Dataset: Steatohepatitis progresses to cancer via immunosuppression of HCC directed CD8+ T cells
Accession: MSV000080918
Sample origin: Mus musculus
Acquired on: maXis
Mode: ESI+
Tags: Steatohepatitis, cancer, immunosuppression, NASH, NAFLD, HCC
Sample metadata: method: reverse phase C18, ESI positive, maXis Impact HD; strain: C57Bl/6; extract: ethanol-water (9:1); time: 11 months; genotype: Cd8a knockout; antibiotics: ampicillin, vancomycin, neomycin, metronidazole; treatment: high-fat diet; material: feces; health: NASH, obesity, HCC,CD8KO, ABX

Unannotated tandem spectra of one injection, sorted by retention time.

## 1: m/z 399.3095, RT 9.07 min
85.029,7
110.071,8
121.065,8
128.062,5
131.068,7
141.008,7
155.146,8
173.136,7
183.106,8
185.099,7
231.147,7
234.039,6
253.195,10
260.088,4
261.230,7
284.019,6
352.355,5
367.086,5
371.333,9
379.760,7
380.108,11
397.108,5
399.306,100

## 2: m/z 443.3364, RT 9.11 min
90.951,9
104.072,9
105.057,7
120.083,8
135.119,6
143.000,7
146.095,9
152.060,9
158.969,7
168.065,5
183.041,7
183.135,7
190.940,8
197.986,5
205.120,6
213.126,7
225.127,5
230.157,6
263.200,6
263.238,7
269.049,6
293.054,8
301.014,5
309.276,5
372.013,6
377.215,5
377.262,19
380.272,7
400.367,5
424.341,5
425.358,6
440.329,6
441.182,5
441.283,9
441.390,6
443.334,100

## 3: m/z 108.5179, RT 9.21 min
87.003,22
94.513,11
96.012,14
98.512,100
99.010,10
102.336,10

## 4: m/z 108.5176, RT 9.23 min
86.727,10
87.006,30
95.507,6
96.009,8
97.006,8
97.513,12
98.512,100

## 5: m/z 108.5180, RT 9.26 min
86.004,21
86.959,22
87.006,20
90.904,18
95.011,27
95.072,25
96.010,100
105.015,25
106.005,18

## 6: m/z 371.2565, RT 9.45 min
100.075,4
106.047,6
106.063,5
109.103,4
110.069,5
131.004,5
143.989,8
146.983,6
147.052,5
147.982,4
197.120,5
233.223,4
240.175,10
275.888,3
311.141,4
311.170,4
311.189,6
314.270,2
328.254,5
350.121,5
351.256,5
352.367,5
355.299,4
355.385,6
356.093,5
369.257,8
371.256,100

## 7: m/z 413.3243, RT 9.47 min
119.074,6
129.102,3
145.100,4
146.994,4
160.043,3
169.047,5
208.089,4
221.112,4
233.147,4
236.177,5
242.970,6
244.075,5
258.136,3
305.211,3
313.207,2
328.181,5
362.752,4
366.267,3
368.180,3
368.987,5
371.155,3
402.050,5
411.192,5
411.225,3
411.677,8
413.323,100

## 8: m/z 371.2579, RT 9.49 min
96.087,4
97.105,5
131.009,3
132.999,4
135.116,5
147.116,4
149.093,4
162.139,5
163.148,3
171.116,4
174.135,5
182.086,5
186.045,5
196.994,3
223.102,5
259.127,3
299.062,3
301.111,3
309.136,4
311.052,2
313.097,3
325.147,11
335.177,5
338.283,3
341.206,7
349.273,5
350.264,10
352.216,4
353.793,3
356.095,5
368.217,4
369.175,3
369.266,3
369.364,5
371.255,100

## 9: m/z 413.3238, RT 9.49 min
135.028,4
136.933,8
138.082,3
155.033,5
179.098,6
193.069,5
199.102,4
213.140,2
240.093,5
266.281,3
310.203,3
311.156,4
312.186,8
317.140,5
323.332,3
337.213,4
346.033,3
353.217,5
354.083,3
361.110,6
366.213,4
366.867,3
368.288,3
376.337,6
379.221,7
383.286,3
407.173,7
410.724,3
411.171,5
413.325,100

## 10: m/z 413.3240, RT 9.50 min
84.046,8
86.100,10
148.061,6
150.138,5
165.107,5
175.146,8
200.944,8
209.137,5
246.154,8
267.274,6
271.211,6
279.021,8
305.241,7
307.133,5
324.142,6
325.336,5
328.137,5
328.167,6
329.322,7
330.199,7
332.218,6
353.267,5
354.078,8
354.221,7
363.273,9
379.026,5
380.009,6
380.087,7
388.179,6
388.956,5
393.288,6
410.472,6
411.200,9
411.267,5
411.302,5
413.319,100

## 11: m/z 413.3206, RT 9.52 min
82.943,3
170.042,6
206.897,4
206.995,6
243.175,7
313.198,7
321.060,8
324.088,5
336.068,6
341.053,6
354.076,7
356.678,10
367.207,5
376.324,8
388.180,6
411.208,6
411.293,5
413.322,100

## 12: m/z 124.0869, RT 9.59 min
80.051,5
124.087,100

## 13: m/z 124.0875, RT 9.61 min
115.964,2
124.087,100

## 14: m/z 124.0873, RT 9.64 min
115.965,4
124.088,100

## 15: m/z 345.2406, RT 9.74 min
77.037,4
155.140,4
168.055,3
177.017,3
184.072,4
185.046,4
185.154,2
235.090,2
240.236,4
240.922,4
245.163,3
250.063,3
251.232,4
256.110,3
257.146,4
287.184,3
311.146,2
323.231,3
330.096,3
331.199,3
343.207,3
345.240,100

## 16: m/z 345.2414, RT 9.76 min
86.097,5
99.081,5
112.090,7
126.098,3
130.093,7
136.127,5
164.111,4
187.108,3
193.165,4
263.154,6
279.200,4
285.120,3
303.191,3
305.145,5
307.263,3
313.209,4
319.189,3
321.234,4
323.071,4
339.131,3
340.140,5
341.346,3
343.269,4
345.241,100

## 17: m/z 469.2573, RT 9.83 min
106.046,4
147.124,3
151.154,2
161.032,3
161.134,3
189.007,3
194.085,4
220.065,4
239.074,3
250.959,4
262.220,4
274.183,3
308.300,3
328.136,3
349.210,3
351.223,3
389.349,6
393.240,4
404.201,4
435.088,6
451.044,2
466.418,3
466.534,21
466.756,3
467.158,3
467.305,9
467.369,5
467.503,3
467.540,5
469.255,100

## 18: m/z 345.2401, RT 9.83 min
103.128,5
135.829,6
147.107,5
160.046,7
161.060,5
172.071,4
181.998,5
185.165,6
191.097,8
197.154,4
213.073,5
230.869,6
231.966,4
233.222,6
264.171,4
309.277,5
320.021,10
343.306,5
345.238,100

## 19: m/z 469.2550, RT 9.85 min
133.101,4
166.137,5
173.074,4
196.008,9
207.095,3
223.135,4
280.016,4
291.224,6
293.129,6
295.960,4
297.229,7
307.143,3
325.263,5
335.086,4
340.294,3
341.304,4
343.313,3
383.177,4
384.742,3
395.342,6
421.344,3
427.030,4
432.326,5
440.332,3
454.379,2
456.849,7
459.386,5
466.257,3
466.314,3
466.539,44
467.220,4
467.323,10
467.505,3
467.542,14
469.253,100

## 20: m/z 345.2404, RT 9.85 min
77.008,4
162.998,7
182.058,7
201.068,4
213.013,5
240.218,6
251.194,9
253.091,8
258.141,6
266.249,6
297.148,8
309.271,6
326.143,4
335.019,7
343.150,6
343.201,6
345.237,100

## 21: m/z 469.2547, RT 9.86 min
109.030,6
143.122,5
147.114,7
148.064,5
156.982,6
159.082,6
168.060,5
174.056,4
183.044,6
221.081,4
255.212,4
265.196,6
280.203,6
294.322,5
307.233,6
319.284,4
326.652,4
327.293,3
328.141,6
330.776,6
348.064,5
350.175,4
361.045,9
366.139,3
369.196,5
404.365,4
411.262,3
416.120,5
461.259,8
461.690,4
466.474,4
466.537,36
467.296,12
467.539,31
469.259,100

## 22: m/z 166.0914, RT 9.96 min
80.948,6
81.042,5
84.041,6
107.050,7
107.965,5
108.061,11
120.081,73
124.087,22
125.020,6
126.076,10
131.045,6
140.059,7
142.964,15
147.929,6
151.014,8
151.093,6
162.007,7
166.094,100

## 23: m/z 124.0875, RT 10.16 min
83.061,6
124.088,100

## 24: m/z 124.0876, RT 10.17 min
95.079,4
124.087,100

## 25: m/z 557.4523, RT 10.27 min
97.063,2
118.151,3
147.095,3
158.913,3
160.041,3
240.046,4
252.132,2
253.193,3
260.249,3
282.028,5
286.128,3
301.212,100
302.217,16
302.976,3
319.238,5
332.220,3
344.021,3
425.222,3
425.331,3
425.814,4
428.278,2
473.326,2
483.060,2
506.091,2
507.274,3
534.347,3
538.250,3
538.359,3
555.296,6
555.411,4
557.448,3

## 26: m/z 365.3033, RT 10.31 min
120.081,6
121.061,6
128.985,5
134.061,7
175.052,5
176.123,5
177.126,5
189.068,7
223.150,5
239.149,4
263.098,6
266.037,3
278.107,5
280.085,6
308.263,3
308.901,9
324.131,9
327.091,8
329.207,3
331.078,5
363.249,5
363.279,13
365.302,100

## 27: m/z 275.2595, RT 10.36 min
81.036,58
102.092,58
109.105,92
139.048,42
147.048,42
157.101,85
214.124,75
256.265,100
257.252,45

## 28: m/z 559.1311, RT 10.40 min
85.099,2
131.004,2
158.967,2
208.035,2
209.118,2
223.055,2
225.052,3
226.050,5
226.079,2
234.908,2
251.048,2
285.008,4
287.022,3
301.062,3
301.213,4
307.194,2
325.979,2
353.162,2
355.337,2
356.066,2
357.077,2
373.099,7
374.106,3
400.428,3
415.338,2
430.289,2
439.330,3
460.527,2
509.710,2
524.209,2
534.693,3
540.326,2
544.405,2
556.873,2
557.396,5
559.131,100

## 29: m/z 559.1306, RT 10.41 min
91.057,4
153.094,2
169.062,2
214.068,1
215.178,2
223.062,7
224.070,1
225.060,2
250.966,2
268.110,2
287.004,3
288.003,1
297.085,4
299.042,2
299.082,2
302.052,1
341.272,1
357.063,3
371.095,2
373.091,5
374.063,2
378.774,2
428.114,2
440.370,1
449.317,2
482.104,2
522.285,1
540.382,1
542.197,2
556.262,3
557.335,3
557.376,3
559.132,100

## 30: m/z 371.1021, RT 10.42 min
132.083,14
132.104,15
167.062,11
189.166,10
190.078,6
209.074,10
211.207,12
227.105,8
230.981,8
267.008,17
268.981,17
280.257,11
284.036,6
285.014,52
286.015,10
287.272,8
301.052,8
325.137,10
325.274,5
338.278,8
355.071,100
356.068,21
357.048,8
358.063,7
369.184,7
369.228,32
369.343,10
369.379,12
371.101,8

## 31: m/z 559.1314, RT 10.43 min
81.068,2
138.129,2
163.153,3
169.106,3
186.081,3
188.931,3
211.012,3
218.165,3
225.060,4
226.051,3
228.116,4
271.981,3
280.982,3
300.081,3
301.063,5
302.052,2
303.240,3
336.259,2
339.220,3
355.076,6
357.070,4
361.032,4
372.103,3
373.114,4
374.079,2
422.060,2
428.352,2
447.123,2
481.197,3
526.745,3
539.361,2
556.087,3
556.271,3
557.369,4
557.420,2
559.130,100

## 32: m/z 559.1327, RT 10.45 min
133.103,4
147.984,2
167.108,5
175.031,4
180.078,4
223.065,11
225.061,4
241.175,3
267.193,6
280.240,6
282.269,3
283.032,4
297.167,3
312.204,5
323.092,3
355.059,3
356.078,3
357.070,7
370.169,4
373.054,3
373.105,5
374.097,11
419.323,4
441.233,3
459.266,4
511.078,4
516.298,5
518.151,3
519.349,5
542.353,3
543.266,3
556.240,4
557.293,4
557.401,12
559.130,100

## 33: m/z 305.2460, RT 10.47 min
137.962,12
152.112,9
155.022,9
218.875,12
228.974,10
237.109,8
271.179,9
302.011,6
303.229,8
305.242,100

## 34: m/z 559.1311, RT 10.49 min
87.040,5
112.081,6
147.107,4
163.151,6
181.084,5
211.007,4
218.081,4
223.064,4
243.067,4
249.095,4
286.009,4
287.004,8
287.158,6
299.076,6
299.240,4
300.038,6
301.213,5
319.215,4
322.256,4
339.279,4
368.262,4
412.323,6
413.233,5
440.256,5
458.231,5
458.532,5
459.239,5
483.155,5
500.055,6
500.257,5
510.434,4
512.278,4
556.306,5
556.413,5
557.322,7
559.134,100

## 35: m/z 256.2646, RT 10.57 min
85.101,13
96.089,5
121.098,9
123.117,9
135.870,6
149.131,8
186.102,8
196.215,7
198.052,8
213.186,8
214.104,13
220.229,7
238.246,5
240.090,8
256.267,100

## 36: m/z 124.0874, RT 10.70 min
123.066,2
123.083,3
123.105,4
123.969,5
124.021,5
124.041,28
124.088,100

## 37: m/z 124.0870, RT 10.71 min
123.091,8
124.038,24
124.087,100
124.414,3

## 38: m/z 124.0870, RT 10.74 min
83.062,8
124.087,100

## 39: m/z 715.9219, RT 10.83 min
109.085,12
126.056,45
138.056,37
144.069,15
151.036,9
163.118,11
168.062,17
184.076,46
186.075,87
187.151,10
204.085,100
205.007,12
207.120,12
252.273,32
264.215,12
264.270,84
265.276,40
283.286,15
301.221,10
323.275,12
331.165,10
337.238,10
343.284,11
366.132,10
407.161,35
490.513,13
520.514,19
521.508,24
538.519,22
549.335,15
560.331,9
675.495,9
698.366,12
704.314,29
712.489,10
714.100,10

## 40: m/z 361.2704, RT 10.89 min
81.033,4
226.947,20
247.152,5
273.120,5
278.132,7
280.143,6
297.233,7
305.137,10
324.138,4
361.273,100
